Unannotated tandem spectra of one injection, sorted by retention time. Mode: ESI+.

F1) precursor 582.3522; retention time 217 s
<pre>
	562.0911 -- 1896
	560.3415 -- 1783
	549.4357 -- 1851
	539.1380 -- 1693
	538.8469 -- 1964
	512.7800 -- 1851
	477.1642 -- 2054
	471.0156 -- 1829
	467.2169 -- 1919
	450.1562 -- 2505
	412.1948 -- 2054
	412.1124 -- 2031
	379.3481 -- 2167
	373.1676 -- 1670
	369.3706 -- 2551
	340.8785 -- 1670
	321.9370 -- 1693
	310.6940 -- 2957
	299.0298 -- 1760
	283.1772 -- 4312
	265.1678 -- 1715
	239.1595 -- 3499
	239.0134 -- 1670
	221.1448 -- 2122
	203.1332 -- 2393
	201.1360 -- 1919
	178.1148 -- 5420
	177.1107 -- 8442
	175.1294 -- 1715
	175.0974 -- 2822
	139.0851 -- 2190
	134.0933 -- 1851
	133.0866 -- 10000
	131.0704 -- 1896
	90.0619 -- 1986
	89.0590 -- 3228
</pre>

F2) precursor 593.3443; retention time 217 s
<pre>
	582.3641 -- 3232
	577.1745 -- 4827
	570.5464 -- 4312
	538.3175 -- 2932
	525.3054 -- 3621
	516.5835 -- 3794
	508.1426 -- 3535
	498.1681 -- 3103
	486.2555 -- 3535
	479.7877 -- 3232
	460.3073 -- 3147
	419.1910 -- 4312
	404.0498 -- 3318
	403.3179 -- 3188
	399.8616 -- 3577
	319.3796 -- 4053
	313.8385 -- 5430
	307.1786 -- 3362
	282.1818 -- 4138
	282.0248 -- 5088
	259.0969 -- 5088
	250.0931 -- 3062
	239.1519 -- 3577
	222.1556 -- 3188
	221.1334 -- 3232
	217.0897 -- 5171
	210.1162 -- 4312
	208.1460 -- 3879
	191.0874 -- 4312
	189.1057 -- 4915
	188.0985 -- 5645
	177.1115 -- 10000
	177.0852 -- 6855
	175.0694 -- 3750
	133.0861 -- 9053
	117.0923 -- 4697
</pre>

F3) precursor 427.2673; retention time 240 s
<pre>
	427.2657 -- 10000
	425.2144 -- 573
	416.0647 -- 471
	415.4106 -- 920
	393.2290 -- 710
	377.3643 -- 652
	375.8972 -- 884
	366.1440 -- 471
	359.8649 -- 507
	354.1812 -- 623
	349.1862 -- 500
	347.1822 -- 464
	346.9347 -- 630
	324.8481 -- 507
	303.1053 -- 761
	295.1203 -- 529
	277.0956 -- 544
	273.8526 -- 797
	263.1216 -- 1108
	263.0963 -- 623
	263.0042 -- 623
	237.0939 -- 1022
	233.0706 -- 674
	232.1372 -- 949
	221.1340 -- 696
	205.1023 -- 761
	162.0574 -- 638
	159.1210 -- 580
	133.0848 -- 522
	99.0442 -- 623
	96.0565 -- 529
</pre>

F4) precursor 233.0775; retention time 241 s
<pre>
	233.0782 -- 10000
	192.9788 -- 1244
	183.0946 -- 1700
	164.0324 -- 1197
	143.9898 -- 740
</pre>

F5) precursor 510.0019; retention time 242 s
<pre>
	507.9995 -- 2776
	507.5027 -- 8315
	507.3102 -- 1426
	507.2688 -- 1225
	498.4909 -- 3120
	459.1570 -- 1158
	451.0358 -- 1014
	437.2428 -- 1139
	433.9437 -- 957
	415.2549 -- 1311
	395.4846 -- 1493
	342.9842 -- 1072
	338.1844 -- 1225
	330.9662 -- 1110
	327.2029 -- 1225
	283.1742 -- 3245
	265.1676 -- 2812
	249.0039 -- 967
	247.9384 -- 1857
	232.1278 -- 2822
	221.1479 -- 1292
	199.1314 -- 1033
	197.0267 -- 1129
	195.1298 -- 1560
	178.1113 -- 1033
	177.1129 -- 3779
	175.1001 -- 1627
	166.0926 -- 1398
	155.0954 -- 1311
	147.1020 -- 967
	146.1027 -- 1263
	143.0762 -- 1148
	133.0859 -- 10000
	111.0747 -- 1129
	102.0666 -- 1445
	89.0588 -- 7339
</pre>

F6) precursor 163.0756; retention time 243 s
<pre>
	163.0750 -- 10000
	143.9928 -- 2230
</pre>

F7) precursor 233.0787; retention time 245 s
<pre>
	233.0783 -- 10000
	222.1003 -- 1647
	193.0414 -- 877
	181.0370 -- 841
	178.9328 -- 687
	129.0587 -- 948
	105.0274 -- 948
</pre>

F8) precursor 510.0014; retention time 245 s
<pre>
	508.3103 -- 1924
	507.9912 -- 2556
	507.8507 -- 999
	507.8004 -- 1057
	507.4972 -- 10000
	503.7882 -- 1072
	499.4916 -- 1175
	498.5300 -- 1057
	480.4918 -- 1234
	477.3398 -- 1219
	466.8519 -- 2585
	458.7520 -- 1644
	454.9319 -- 1747
	444.2607 -- 1542
	442.4785 -- 1527
	414.9904 -- 1644
	397.8996 -- 1204
	395.4730 -- 1439
	377.3352 -- 1381
	372.2276 -- 1410
	365.1594 -- 1160
	337.1114 -- 1688
	321.6579 -- 1807
	306.0998 -- 1057
	303.0327 -- 1042
	293.3467 -- 1469
	273.8795 -- 1439
	229.9366 -- 1439
	225.1129 -- 1101
	220.1066 -- 1234
	209.1102 -- 1454
	186.9849 -- 1042
	163.0766 -- 1777
	151.0778 -- 1293
	133.0838 -- 1454
	89.0574 -- 1042
</pre>

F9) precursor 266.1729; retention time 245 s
<pre>
	248.9503 -- 5640
	248.9416 -- 4273
	247.2396 -- 5042
	247.1265 -- 10000
	227.0883 -- 7608
	129.0695 -- 7007
</pre>

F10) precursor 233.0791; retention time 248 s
<pre>
	233.0781 -- 10000
	215.0643 -- 528
	215.0218 -- 894
	214.0501 -- 384
	201.9230 -- 471
	197.0532 -- 576
	191.0951 -- 576
	184.1691 -- 1076
	176.0760 -- 750
	128.1044 -- 163
</pre>

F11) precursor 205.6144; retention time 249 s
<pre>
	203.1111 -- 9912
	195.0643 -- 2483
	194.1054 -- 10000
	190.1240 -- 2351
	189.1132 -- 2153
	188.9723 -- 1143
	186.0984 -- 2483
	185.0954 -- 2637
	181.0701 -- 2197
	176.0930 -- 4614
	171.0731 -- 1099
	167.0980 -- 2263
	167.0334 -- 1099
	159.1335 -- 1758
	159.1166 -- 1274
	145.0976 -- 3252
	123.0525 -- 1802
	115.0098 -- 1428
	107.0493 -- 1824
	98.9798 -- 2329
	93.0662 -- 1560
</pre>

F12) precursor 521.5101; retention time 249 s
<pre>
	519.7367 -- 3682
	519.3596 -- 3413
	519.3155 -- 5508
	518.4820 -- 4402
	516.5010 -- 2993
	516.1304 -- 3054
	507.5071 -- 10000
	505.2698 -- 2395
	498.9977 -- 2455
	498.7733 -- 3174
	498.4878 -- 9160
	490.1548 -- 3384
	480.4969 -- 2306
	465.0083 -- 3442
	459.2634 -- 3533
	434.0197 -- 3174
	426.1111 -- 2695
	417.9134 -- 2605
	387.2225 -- 2605
	364.1661 -- 2544
	355.1102 -- 2246
	354.1109 -- 2335
	351.1868 -- 4011
	320.9215 -- 3833
	315.1711 -- 2605
	294.9205 -- 3232
	273.1014 -- 2544
	259.9357 -- 3083
	252.9053 -- 2695
	250.9126 -- 2576
	246.1400 -- 2544
	241.1117 -- 3833
	224.1268 -- 6738
	205.0906 -- 3503
	177.1217 -- 2874
	117.0902 -- 5571
</pre>

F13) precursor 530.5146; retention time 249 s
<pre>
	519.0048 -- 8398
	508.9983 -- 3135
	508.4968 -- 6587
	507.5039 -- 6865
	490.1601 -- 2717
	474.9413 -- 3660
	474.8201 -- 2717
	474.2268 -- 2369
	469.1359 -- 2369
	459.1536 -- 3901
	458.9502 -- 2230
	445.6509 -- 3762
	433.2645 -- 3066
	408.1902 -- 2927
	391.2098 -- 2161
	387.2189 -- 2649
	365.6824 -- 5088
	352.1893 -- 2369
	321.9680 -- 2334
	287.1103 -- 2264
	282.1617 -- 2264
	271.2166 -- 2334
	247.0813 -- 2961
	245.0652 -- 3276
	234.1176 -- 2474
	229.9665 -- 2439
	229.9250 -- 2961
	227.1443 -- 2544
	221.1301 -- 2856
	193.0894 -- 2510
	184.0794 -- 3518
	177.1143 -- 4285
	167.1013 -- 3450
	160.1151 -- 2230
	147.1105 -- 4111
	103.0739 -- 10000
</pre>

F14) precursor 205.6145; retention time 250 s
<pre>
	203.1119 -- 7402
	203.0258 -- 1005
	196.1009 -- 691
	195.0334 -- 1299
	194.2251 -- 1204
	194.1080 -- 10000
	194.0643 -- 775
	193.0447 -- 1791
	188.9787 -- 764
	187.0436 -- 817
	186.0706 -- 817
	185.1042 -- 2878
	179.0210 -- 859
	177.0065 -- 922
	176.0949 -- 3340
	167.0955 -- 1078
	163.1084 -- 2512
	153.0885 -- 764
	149.0956 -- 817
	128.9846 -- 775
	127.0557 -- 1235
	120.0894 -- 880
	112.9890 -- 963
	99.0800 -- 2052
</pre>

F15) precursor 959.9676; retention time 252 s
<pre>
	959.9688 -- 10000
	958.3369 -- 1466
	950.5037 -- 2322
	950.3513 -- 1691
	921.4709 -- 1670
	914.0147 -- 2383
	912.8320 -- 3484
	873.4865 -- 1691
	852.1614 -- 1772
	844.2795 -- 1956
	798.1653 -- 1508
	709.2438 -- 1588
	695.2283 -- 1914
	687.4341 -- 1731
	683.7120 -- 1649
	654.6186 -- 1752
	648.4885 -- 2139
	644.1755 -- 1752
	633.1676 -- 1691
	551.1841 -- 1772
	516.5605 -- 1874
	512.9921 -- 2159
	466.6534 -- 1487
	399.1503 -- 1772
	319.2532 -- 1609
	263.1248 -- 1609
	237.0897 -- 1548
	221.1205 -- 2505
	208.0663 -- 1447
	191.0697 -- 1630
	179.1057 -- 1649
	171.1125 -- 1670
	166.0859 -- 2078
	153.0862 -- 1853
	152.0603 -- 1466
	149.0994 -- 1833
</pre>

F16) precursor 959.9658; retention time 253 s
<pre>
	959.9703 -- 10000
	926.1346 -- 3059
	920.5900 -- 2313
	916.5176 -- 1915
	904.3544 -- 1543
	872.1522 -- 1862
	836.3436 -- 1782
	831.1221 -- 1995
	823.6422 -- 2021
	820.4321 -- 1729
	809.2250 -- 1462
	773.7495 -- 1729
	749.3711 -- 1755
	729.7417 -- 3005
	701.7274 -- 1862
	635.9781 -- 2288
	616.4945 -- 2074
	601.9572 -- 1729
	547.1687 -- 2261
	510.1531 -- 2820
	490.3024 -- 2207
	479.2748 -- 1543
	451.4894 -- 1809
	408.9583 -- 1729
	388.1635 -- 1862
	357.1947 -- 1809
	342.1231 -- 2446
	336.8083 -- 2207
	332.1306 -- 1888
	323.0860 -- 1462
	256.0751 -- 2659
	231.0155 -- 1782
	183.1164 -- 2261
	167.0751 -- 1888
	163.0603 -- 2313
	137.0646 -- 1835
</pre>

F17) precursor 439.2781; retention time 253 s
<pre>
	437.2749 -- 3125
	437.1535 -- 2522
	429.8339 -- 1786
	423.3414 -- 1517
	418.2691 -- 1517
	401.4402 -- 2233
	400.0027 -- 1853
	346.1298 -- 1584
	345.3612 -- 1719
	329.1664 -- 2656
	321.1190 -- 1764
	310.9066 -- 1875
	301.8287 -- 1786
	294.3525 -- 2878
	287.6927 -- 2120
	283.1805 -- 2747
	280.8896 -- 1630
	276.1442 -- 3503
	267.2231 -- 1584
	243.8976 -- 2098
	242.0610 -- 1562
	233.1526 -- 1541
	224.1371 -- 1786
	222.1527 -- 1608
	216.1245 -- 2031
	205.1377 -- 1495
	194.9129 -- 1495
	194.0915 -- 1764
	177.1120 -- 2188
	147.0986 -- 6875
	129.0939 -- 2031
	125.0618 -- 1495
	103.0749 -- 10000
	89.0607 -- 2411
</pre>

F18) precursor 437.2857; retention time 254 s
<pre>
	437.2883 -- 1146
	435.2748 -- 6709
	435.2279 -- 2400
	435.1656 -- 10000
	434.7625 -- 1127
	429.4565 -- 1164
	423.3229 -- 1237
	420.9777 -- 1237
	418.8015 -- 1200
	415.6841 -- 964
	403.2407 -- 2255
	396.0487 -- 1455
	391.2075 -- 1164
	390.3838 -- 1782
	377.8118 -- 2437
	377.2258 -- 2781
	377.1766 -- 1091
	373.2139 -- 1036
	359.2278 -- 1164
	350.9052 -- 2382
	293.1400 -- 927
	287.0270 -- 2128
	274.1811 -- 1455
	266.0914 -- 1437
	265.1517 -- 2000
	245.1394 -- 1527
	228.1382 -- 1273
	209.1365 -- 1255
	196.0836 -- 1127
	181.0425 -- 1582
	174.0105 -- 909
	173.1035 -- 1073
	158.0922 -- 1490
	147.1010 -- 2673
	117.0921 -- 1309
	103.0761 -- 4419
</pre>

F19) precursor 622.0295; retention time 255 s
<pre>
	622.0293 -- 10000
	563.1447 -- 1129
	540.0076 -- 1420
	507.5848 -- 959
	485.9611 -- 1420
	476.0266 -- 813
	474.4733 -- 947
	471.1393 -- 1019
	470.8152 -- 886
	469.8000 -- 1007
	455.9946 -- 983
	453.0300 -- 983
	442.0706 -- 934
	422.2118 -- 825
	421.5010 -- 1165
	402.3237 -- 874
	395.8949 -- 1238
	393.2950 -- 971
	390.3543 -- 1771
	382.0379 -- 1177
	361.1754 -- 1153
	359.2166 -- 850
	350.8735 -- 1019
	323.0173 -- 789
	314.9415 -- 934
	269.9970 -- 1056
	267.8484 -- 1687
	263.1467 -- 898
	247.9362 -- 959
	223.9403 -- 837
	192.1452 -- 1007
	173.1194 -- 898
	165.1079 -- 898
	148.1121 -- 1505
	147.1015 -- 837
	117.0881 -- 1080
</pre>

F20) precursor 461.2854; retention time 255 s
<pre>
	459.2866 -- 5622
	442.1650 -- 3733
	429.2721 -- 3132
	417.2349 -- 2918
	416.0803 -- 3562
	412.2589 -- 2575
	411.0742 -- 3219
	390.2444 -- 3518
	380.2075 -- 3989
	350.8723 -- 3562
	315.1685 -- 3863
	295.1946 -- 3046
	283.0738 -- 2833
	267.1767 -- 6223
	261.0922 -- 2789
	255.8444 -- 5106
	241.1613 -- 3475
	226.1073 -- 5065
	221.1358 -- 3777
	206.9812 -- 4590
	195.1079 -- 3603
	191.1514 -- 3692
	187.1118 -- 4464
	177.1251 -- 3004
	175.1295 -- 3176
	173.0956 -- 3046
	162.1210 -- 2703
	147.1004 -- 5536
	144.1066 -- 2833
	131.1054 -- 2961
	127.0620 -- 3046
	103.0729 -- 10000
</pre>

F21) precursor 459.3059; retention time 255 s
<pre>
	459.3001 -- 8682
	455.2822 -- 5625
	454.0860 -- 4443
	441.8349 -- 7988
	431.9910 -- 5488
	365.0215 -- 5415
	311.2044 -- 4167
	300.8984 -- 7222
	297.1980 -- 10000
	289.1785 -- 7988
	285.1920 -- 6460
	275.1445 -- 5068
	268.1566 -- 7153
	266.9471 -- 5762
	266.1640 -- 6597
	241.0614 -- 9512
	235.1496 -- 8193
	221.1389 -- 4722
	219.1200 -- 5278
	217.0742 -- 5137
	216.1338 -- 7710
	213.1083 -- 5278
	205.0610 -- 6875
	200.1053 -- 5000
	179.1231 -- 4028
	177.1106 -- 6387
	171.1037 -- 4722
	169.0399 -- 5488
	161.1308 -- 4653
	147.0963 -- 3958
	135.1178 -- 6250
	133.0865 -- 5415
	117.0900 -- 6665
	103.1194 -- 5000
	103.0751 -- 6665
	99.0450 -- 6040
</pre>

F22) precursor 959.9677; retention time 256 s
<pre>
	959.9675 -- 10000
	957.9913 -- 1932
	891.3611 -- 1958
	886.8685 -- 1775
	878.0090 -- 2871
	847.1223 -- 1646
	845.0009 -- 2141
	801.8110 -- 2063
	723.1552 -- 2428
	677.9711 -- 1619
	676.0731 -- 1827
	637.2224 -- 1593
	511.0211 -- 2350
	496.0456 -- 1880
	471.1917 -- 1566
	452.5077 -- 1827
	449.1326 -- 2297
	403.1401 -- 2036
	397.1218 -- 2324
	393.2562 -- 2871
	358.0846 -- 1724
	356.1129 -- 1646
	354.1821 -- 2742
	350.1245 -- 1906
	335.1876 -- 1906
	331.1183 -- 1619
	311.1878 -- 2324
	309.1200 -- 1958
	308.0323 -- 2141
	298.0727 -- 2375
	284.0663 -- 2402
	273.1469 -- 2690
	257.1503 -- 2871
	195.0613 -- 2272
	191.0702 -- 1854
	167.0744 -- 2141
</pre>

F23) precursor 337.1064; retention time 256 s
<pre>
	337.1049 -- 10000
	335.2144 -- 768
	335.1674 -- 1202
	326.1936 -- 935
	325.9500 -- 1620
	320.8970 -- 1152
	319.1641 -- 1268
	317.1947 -- 401
	307.0911 -- 1368
	306.1060 -- 1436
	290.0849 -- 2203
	288.9023 -- 1469
	277.1315 -- 901
	252.1028 -- 1252
	245.1376 -- 1436
	245.0599 -- 1135
	230.9823 -- 1235
	225.1153 -- 1368
	183.0640 -- 1085
	87.0437 -- 1035
</pre>

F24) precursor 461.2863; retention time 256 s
<pre>
	448.4239 -- 3545
	445.2387 -- 4177
	444.8452 -- 4050
	439.4922 -- 4873
	436.2608 -- 3545
	436.0833 -- 4050
	427.2729 -- 4619
	407.9779 -- 3735
	400.8554 -- 5000
	387.2567 -- 6328
	380.1825 -- 7153
	372.8987 -- 5571
	372.7955 -- 3481
	363.2049 -- 6074
	347.1901 -- 4495
	347.0172 -- 7407
	345.1736 -- 7344
	305.1271 -- 5127
	291.8546 -- 5127
	290.9836 -- 5317
	283.1711 -- 6201
	261.1673 -- 6455
	247.8816 -- 4558
	207.0990 -- 5190
	200.0854 -- 5317
	180.1025 -- 6519
	177.1168 -- 10000
	149.1277 -- 7529
	134.0995 -- 5508
	133.0600 -- 3672
	119.0838 -- 4368
	118.0958 -- 6138
	117.0880 -- 3987
	104.0759 -- 5825
	103.0640 -- 6201
	89.0586 -- 6772
</pre>

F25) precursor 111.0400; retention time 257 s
<pre>
	101.0249 -- 405
	100.0351 -- 2856
	99.0140 -- 3977
	97.0300 -- 5117
	96.0115 -- 3977
	91.0263 -- 2214
	88.0239 -- 10000
	87.0035 -- 6953
	79.0178 -- 5835
</pre>

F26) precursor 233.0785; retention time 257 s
<pre>
	233.0774 -- 10000
	217.1559 -- 1759
	217.0583 -- 1390
	205.1228 -- 1135
	197.0507 -- 1305
	142.1570 -- 1205
</pre>

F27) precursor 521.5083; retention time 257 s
<pre>
	519.2871 -- 1331
	516.5130 -- 2610
	512.0050 -- 1786
	507.9971 -- 3223
	507.4917 -- 5869
	498.9842 -- 1576
	498.4901 -- 10000
	497.9772 -- 1542
	482.2828 -- 1681
	471.0287 -- 1471
	461.2816 -- 1418
	451.2652 -- 1647
	440.0945 -- 1542
	434.7956 -- 2084
	403.3940 -- 1559
	380.8581 -- 1488
	374.0574 -- 1821
	348.8699 -- 1296
	336.9539 -- 1752
	327.0634 -- 1313
	324.8160 -- 1313
	299.1305 -- 1418
	277.0968 -- 1752
	254.1443 -- 1542
	249.1444 -- 1926
	227.9306 -- 1296
	225.1103 -- 1769
	225.0754 -- 1418
	211.1231 -- 1296
	194.0496 -- 1331
	177.1128 -- 2346
	151.0967 -- 1926
	147.0995 -- 2715
	103.0759 -- 1401
	89.0624 -- 2172
	85.0685 -- 1594
</pre>

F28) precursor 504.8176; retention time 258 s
<pre>
	503.3075 -- 2937
	480.4780 -- 1727
	459.3555 -- 1943
	410.9904 -- 1642
	403.2392 -- 1965
	395.2872 -- 1923
	391.4832 -- 1836
	373.2030 -- 1577
	356.8906 -- 2764
	353.2176 -- 1923
	349.1752 -- 1923
	345.7237 -- 2030
	330.3897 -- 1598
	275.1922 -- 1707
	268.1674 -- 2139
	267.1790 -- 1965
	266.8923 -- 1901
	259.1148 -- 1598
	239.1368 -- 1577
	235.1510 -- 2656
	233.0859 -- 2505
	222.1566 -- 1707
	221.0846 -- 1663
	205.1466 -- 2915
	177.1516 -- 2181
	175.0841 -- 1685
	147.1027 -- 4558
	136.0117 -- 2462
	129.0879 -- 2074
	117.0908 -- 3887
	103.0754 -- 10000
	90.0629 -- 2117
</pre>

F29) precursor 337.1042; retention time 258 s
<pre>
	337.1064 -- 10000
	335.2247 -- 1720
	335.1832 -- 771
	308.8889 -- 760
	301.0983 -- 496
	293.0927 -- 1786
	266.8545 -- 1191
	237.1059 -- 750
	203.0586 -- 1466
	137.0940 -- 1136
	126.1008 -- 529
	99.0806 -- 882
</pre>

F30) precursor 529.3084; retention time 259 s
<pre>
	529.3080 -- 10000
	527.2392 -- 760
	526.8251 -- 1133
	526.3058 -- 673
	519.5022 -- 884
	516.5046 -- 695
	510.5255 -- 534
	498.4927 -- 680
	454.8923 -- 607
	448.9608 -- 760
	436.1353 -- 775
	425.1308 -- 592
	413.2664 -- 643
	405.7411 -- 775
	398.8284 -- 643
	386.9800 -- 739
	358.3331 -- 768
	331.0107 -- 782
	297.1794 -- 833
	253.1723 -- 607
	229.9266 -- 651
	207.0521 -- 592
	195.1061 -- 848
	187.0725 -- 592
	178.1120 -- 534
	161.1158 -- 526
	147.1014 -- 4707
	117.0938 -- 1600
	111.0764 -- 870
	103.0748 -- 1937
	89.0589 -- 1031
	87.0422 -- 629
</pre>

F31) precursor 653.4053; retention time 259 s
<pre>
	653.4064 -- 10000
	651.6407 -- 353
	651.3807 -- 649
	650.4564 -- 412
	623.5282 -- 309
	616.3793 -- 322
	597.6926 -- 421
	577.9827 -- 318
	547.8120 -- 483
	538.4804 -- 465
	534.2098 -- 434
	530.1019 -- 327
	488.8114 -- 331
	487.1293 -- 568
	459.8271 -- 398
	457.2685 -- 358
	444.2153 -- 345
	420.1573 -- 380
	419.4416 -- 327
	413.2713 -- 322
	359.1451 -- 318
	358.1501 -- 380
	349.0596 -- 309
	345.1061 -- 327
	327.1173 -- 304
	293.1746 -- 546
	272.1730 -- 421
	251.1240 -- 340
	239.1306 -- 318
	219.0977 -- 492
	203.0627 -- 304
	201.0932 -- 300
	191.1027 -- 564
	177.1105 -- 541
	131.0871 -- 403
	109.0618 -- 322
</pre>

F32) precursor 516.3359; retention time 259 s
<pre>
	514.7966 -- 7017
	514.3107 -- 5820
	508.0098 -- 7954
	498.4915 -- 3860
	486.8130 -- 2106
	451.4940 -- 2222
	444.0155 -- 2515
	432.4835 -- 2808
	420.8281 -- 2397
	411.2570 -- 2135
	386.1097 -- 2573
	375.2158 -- 2749
	359.9436 -- 2866
	345.1863 -- 2164
	345.1237 -- 3013
	341.2096 -- 2310
	334.9564 -- 2573
	323.2025 -- 2544
	321.1654 -- 2135
	318.1198 -- 2603
	313.2000 -- 2192
	289.1645 -- 2280
	267.1771 -- 2310
	240.1504 -- 2720
	216.0794 -- 2339
	215.1100 -- 2690
	203.2169 -- 2135
	192.0788 -- 2018
	183.9576 -- 2397
	177.1109 -- 6636
	175.1180 -- 2076
	147.1002 -- 4795
	137.0596 -- 2251
	117.0906 -- 5234
	104.0775 -- 2280
	103.0756 -- 10000
</pre>

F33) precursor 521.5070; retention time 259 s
<pre>
	519.3251 -- 3164
	519.2872 -- 1619
	516.4944 -- 1930
	507.4996 -- 10000
	504.9250 -- 1058
	498.4954 -- 3137
	492.3058 -- 1233
	485.0856 -- 1083
	444.1582 -- 1283
	433.9406 -- 1345
	431.9969 -- 1395
	431.9504 -- 1009
	426.8625 -- 1245
	424.8248 -- 947
	424.3108 -- 1009
	422.8880 -- 1307
	411.9434 -- 1183
	404.9960 -- 1146
	319.1831 -- 959
	306.1697 -- 1121
	302.3367 -- 1171
	267.1734 -- 934
	261.9520 -- 1271
	251.1493 -- 971
	248.9188 -- 1071
	247.9407 -- 1058
	234.1006 -- 959
	233.0808 -- 922
	177.1112 -- 1444
	161.1213 -- 1245
	150.9648 -- 1009
	147.1006 -- 1818
	131.0767 -- 1233
	104.0764 -- 1707
	103.1083 -- 1133
	103.0782 -- 1271
</pre>

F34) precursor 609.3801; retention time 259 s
<pre>
	609.3819 -- 10000
	607.4123 -- 1035
	607.3068 -- 1136
	591.0315 -- 911
	588.1921 -- 855
	579.0198 -- 709
	574.3514 -- 945
	574.2748 -- 720
	539.5310 -- 810
	536.3280 -- 742
	514.9003 -- 810
	466.7742 -- 1350
	453.0963 -- 1327
	445.1937 -- 1170
	440.2975 -- 821
	432.8052 -- 1024
	419.2002 -- 720
	369.1244 -- 698
	365.1379 -- 1102
	335.8611 -- 698
	332.8912 -- 1114
	331.0781 -- 911
	327.1206 -- 1080
	325.1207 -- 1046
	310.2233 -- 765
	309.1986 -- 1564
	307.9158 -- 1080
	288.0511 -- 652
	233.1708 -- 698
	233.0792 -- 698
	229.0815 -- 1001
	223.1574 -- 855
	208.0730 -- 833
	201.1062 -- 776
	177.1084 -- 698
	89.0579 -- 1069
</pre>

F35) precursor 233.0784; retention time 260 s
<pre>
	233.0775 -- 10000
	231.0373 -- 911
	216.9346 -- 661
	215.1400 -- 500
	215.0541 -- 465
	201.9477 -- 635
	187.0467 -- 482
	182.9333 -- 670
</pre>

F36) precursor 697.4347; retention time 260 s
<pre>
	697.4349 -- 10000
	694.4713 -- 483
	637.3615 -- 270
	625.8938 -- 222
	623.3381 -- 207
	623.2419 -- 191
	609.6133 -- 200
	608.2022 -- 229
	594.3840 -- 461
	592.7918 -- 251
	587.3507 -- 235
	545.1422 -- 159
	540.8130 -- 226
	529.2590 -- 305
	527.5160 -- 318
	503.8171 -- 222
	501.1543 -- 156
	490.7439 -- 159
	485.3597 -- 238
	462.1073 -- 426
	453.0176 -- 229
	442.0327 -- 162
	437.0563 -- 216
	408.7939 -- 156
	400.9930 -- 191
	397.3243 -- 219
	387.0839 -- 251
	382.9886 -- 273
	379.3401 -- 305
	367.1642 -- 232
	363.2159 -- 159
	297.1501 -- 168
	281.1173 -- 194
	209.0792 -- 327
	175.1136 -- 207
	117.0932 -- 327
</pre>

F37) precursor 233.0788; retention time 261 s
<pre>
	233.0776 -- 10000
	230.0937 -- 812
	216.2017 -- 660
	214.9992 -- 607
	213.9945 -- 384
	201.1585 -- 963
	198.9275 -- 723
	196.0112 -- 589
	183.9111 -- 829
	170.1066 -- 1053
	131.0857 -- 785
	97.1005 -- 134
</pre>

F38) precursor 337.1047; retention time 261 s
<pre>
	337.1051 -- 10000
	335.2130 -- 648
	329.8854 -- 572
	326.9135 -- 103
	318.2099 -- 619
	307.1428 -- 507
	306.9236 -- 685
	299.9836 -- 741
	292.8916 -- 657
	290.8881 -- 197
	279.9104 -- 919
	255.0903 -- 694
	249.9133 -- 1069
	241.0443 -- 638
	239.0976 -- 1670
	233.9026 -- 666
	222.9157 -- 1276
</pre>

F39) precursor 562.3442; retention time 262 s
<pre>
	560.7859 -- 3958
	560.2072 -- 2607
	559.8434 -- 6104
	559.3239 -- 2822
	553.1774 -- 2332
	551.3046 -- 3005
	548.5570 -- 3743
	533.3070 -- 2576
	503.2806 -- 2056
	497.7934 -- 2423
	495.8149 -- 2178
	465.8931 -- 2239
	464.3081 -- 3772
	455.2930 -- 2700
	435.2215 -- 2423
	399.2269 -- 3252
	395.4484 -- 2086
	389.3679 -- 4080
	381.2301 -- 2025
	372.1295 -- 3435
	345.1987 -- 2362
	330.8823 -- 2271
	320.1245 -- 2025
	317.1558 -- 2301
	303.1818 -- 2178
	291.1168 -- 2362
	248.2047 -- 3589
	209.0745 -- 2423
	179.1291 -- 2668
	177.1120 -- 2362
	173.0981 -- 4019
	143.1072 -- 5796
	131.0677 -- 2208
	129.0835 -- 2423
	117.0903 -- 6777
	103.0756 -- 10000
</pre>

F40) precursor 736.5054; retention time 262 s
<pre>
	736.5035 -- 10000
	734.5049 -- 1322
	726.2285 -- 1322
	718.7969 -- 1570
	689.7086 -- 909
	689.0103 -- 950
	678.9274 -- 1088
	662.2376 -- 1033
	641.5188 -- 1791
	622.1703 -- 978
	619.8927 -- 1102
	607.5829 -- 1226
	559.3625 -- 1377
	543.2051 -- 895
	540.3069 -- 1364
	529.1910 -- 1019
	517.3212 -- 1143
	504.7964 -- 964
	489.1385 -- 937
	451.1899 -- 909
	416.2793 -- 937
	396.0358 -- 1364
	389.4346 -- 895
	364.0638 -- 1116
	331.1084 -- 1143
	279.1532 -- 1171
	271.1659 -- 1267
	262.1433 -- 950
	207.0675 -- 950
	199.1391 -- 1074
	183.0967 -- 1061
	177.0916 -- 1061
	177.0655 -- 1281
	175.1270 -- 1130
	147.1033 -- 937
	89.0586 -- 1460
</pre>

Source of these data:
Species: Homo sapiens
Instrument: maXis
Material: facial skin swab
Extract: ethanol-water 1:1
Clinical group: healthy
Method: C18 reverse phase, ESI positive, maXis
Title: Shiseido skin samples
Accession: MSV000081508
